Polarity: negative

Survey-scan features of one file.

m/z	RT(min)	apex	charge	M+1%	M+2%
966.775	15.57	2.6e1	-	-	-
714.174	15.57	1.9e1	-	-	-
141.927	15.57	1.5e1	-	-	-
707.465	15.58	5.8e1	1	49	-
979.780	15.58	2.3e1	-	-	-
537.316	15.58	2.2e1	-	-	-
712.478	15.58	1.7e1	-	-	-
681.447	15.58	3.8e1	-	-	-
290.779	15.58	2.0e1	-	-	-
684.477	15.59	5.0e1	-	-	-
465.338	15.59	3.1e1	-	-	-
274.788	15.60	4.7e1	-	-	-
390.716	15.60	1.2e1	-	-	-
806.630	15.61	2.4e1	-	-	-
316.789	15.61	1.8e1	-	-	-
452.349	15.61	1.1e1	-	-	-
742.469	15.63	3.0e1	-	-	-
276.790	15.63	2.6e1	-	-	-
325.187	15.63	2.0e1	-	-	-
101.935	15.64	4.4e1	-	-	-
915.674	15.64	1.7e1	-	-	-
599.448	15.64	1.3e1	-	-	-
293.185	15.64	2.7e1	-	-	-
272.790	15.64	2.2e1	-	-	-
637.144	15.64	1.6e1	-	-	-
966.782	15.65	3.1e1	-	-	-
697.487	15.65	2.9e1	-	-	-
184.865	15.66	4.1e1	-	-	-
486.277	15.66	2.0e1	-	-	-
183.863	15.66	1.7e1	-	-	-
190.862	15.66	1.3e1	-	-	-
1001.252	15.66	1.3e1	-	-	-
713.182	15.67	3.4e1	-	-	-
325.181	15.67	2.9e1	-	-	-
136.894	15.67	1.5e1	-	-	-
169.877	15.67	1.3e1	-	-	-
374.724	15.68	2.3e1	-	-	-
628.442	15.69	4.7e1	-	-	-
274.794	15.69	4.2e1	-	-	-
395.263	15.69	3.3e1	-	-	-
